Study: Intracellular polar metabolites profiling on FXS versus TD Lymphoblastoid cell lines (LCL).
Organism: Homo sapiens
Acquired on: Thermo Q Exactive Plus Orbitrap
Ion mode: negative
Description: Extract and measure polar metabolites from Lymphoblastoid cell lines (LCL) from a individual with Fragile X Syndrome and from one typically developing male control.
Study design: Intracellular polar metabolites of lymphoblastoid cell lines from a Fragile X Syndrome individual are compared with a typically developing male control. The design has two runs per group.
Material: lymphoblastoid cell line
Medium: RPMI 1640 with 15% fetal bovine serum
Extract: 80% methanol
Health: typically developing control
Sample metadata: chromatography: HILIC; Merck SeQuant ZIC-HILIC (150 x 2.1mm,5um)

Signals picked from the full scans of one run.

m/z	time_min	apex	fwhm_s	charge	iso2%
137.940	0.21	5.0e4	13	-	-
143.915	0.25	2.1e5	51	-	-
135.944	0.25	1.1e5	19	-	-
114.055	0.28	3.6e5	22	-	-
107.024	0.30	4.3e5	15	-	-
138.066	0.30	3.1e5	13	-	-
76.003	0.30	2.3e5	6	-	-
76.987	0.30	1.8e5	6	-	-
84.019	0.30	1.1e5	6	-	-
201.089	0.30	6.9e4	12	-	-
164.065	0.30	6.0e4	9	-	-
123.066	0.30	5.5e4	9	-	-
190.062	0.30	5.4e4	7	-	-
180.077	0.30	5.1e4	33	-	-
106.037	0.30	5.1e4	7	-	-
155.035	0.30	5.1e4	13	-	-
172.070	0.30	4.8e4	20	-	-
170.046	0.30	4.7e4	6	-	-
117.045	0.30	4.6e4	20	-	-
182.046	0.30	4.4e4	10	-	-
160.070	0.30	4.4e4	6	-	-
143.035	0.30	4.3e4	6	-	-
173.117	0.47	4.5e4	17	-	-
138.066	0.52	3.8e5	15	-	-
117.020	0.52	1.3e5	12	-	-
199.073	0.52	8.0e4	6	-	-
237.089	0.52	7.8e4	7	-	-
106.036	0.52	6.7e4	20	-	-
108.032	0.52	6.4e4	28	-	-
106.043	0.52	6.3e4	10	-	-
73.016	0.52	5.7e4	47	-	-
79.029	0.52	5.7e4	10	-	-
215.093	0.52	5.4e4	13	-	-
187.081	0.52	5.3e4	20	-	-
106.043	0.52	5.2e4	7	-	-
218.104	0.52	5.0e4	55	-	-
136.014	0.52	4.9e4	35	-	-
182.056	0.52	4.9e4	9	-	-
149.082	0.52	4.9e4	17	-	-
119.048	0.52	4.5e4	7	-	-
164.065	0.54	4.3e4	17	-	-
172.957	0.57	5.9e4	83	-	-
97.028	0.59	4.5e4	31	-	-
82.040	0.62	4.2e5	41	-	-
107.037	0.62	1.3e5	6	-	-
217.073	0.62	5.9e4	35	-	-
187.073	0.62	5.7e4	12	-	-
131.043	0.62	4.8e4	9	-	-
231.100	0.62	4.6e4	4	-	-
106.044	0.76	4.8e4	6	-	-
145.086	0.81	4.5e4	61	-	-
172.051	0.86	5.2e4	6	-	-
155.035	0.86	5.1e4	13	-	-
164.057	0.86	4.3e4	7	-	-
138.066	0.88	2.5e5	13	-	-
180.077	0.88	5.9e4	6	-	-
143.035	0.88	4.3e4	15	-	-
114.018	1.01	3.6e5	15	-	-
147.067	1.01	2.1e5	9	-	-
173.118	1.01	4.6e4	13	-	-
136.862	1.08	5.9e4	12	-	-
131.043	1.08	4.8e4	6	-	-
215.093	1.08	4.4e4	7	-	-
101.060	1.13	3.5e5	32	-	-
109.003	1.17	5.8e4	15	-	-
121.003	1.17	5.2e4	13	-	-
218.104	1.17	4.4e4	12	-	-
138.066	1.20	2.3e5	16	-	-
97.028	1.20	5.5e4	38	-	-
111.044	1.20	4.2e4	60	-	-
136.014	1.22	4.5e4	26	-	-
117.045	1.22	4.3e4	36	-	-
123.901	1.34	5.8e4	93	-	-
74.992	1.34	4.4e4	33	-	-
144.975	1.34	4.2e4	28	-	-
147.067	1.37	4.0e5	29	-	-
138.066	1.37	3.4e5	15	-	-
162.078	1.37	1.4e5	15	-	-
196.062	1.37	1.0e5	52	-	-
123.066	1.37	7.4e4	10	-	-
148.062	1.37	7.3e4	20	-	-
176.057	1.37	7.0e4	16	-	-
122.071	1.37	6.4e4	48	-	-
220.084	1.37	5.7e4	7	-	-
112.003	1.37	5.5e4	23	-	-
143.035	1.37	5.2e4	22	-	-
118.004	1.37	5.0e4	17	-	-
119.035	1.37	4.9e4	9	-	-
218.105	1.37	4.8e4	10	-	-
199.133	1.37	4.7e4	76	-	-
172.051	1.37	4.6e4	13	-	-
157.116	1.37	4.4e4	22	-	-
146.046	1.37	4.2e4	9	-	-
156.110	1.37	4.2e4	55	-	-
207.088	1.37	4.2e4	22	-	-
190.062	1.39	4.8e4	10	-	-
199.073	1.44	6.7e4	33	-	-
108.044	1.44	4.7e4	28	-	-
180.077	1.47	6.2e4	29	-	-
149.054	1.47	6.1e4	61	-	-
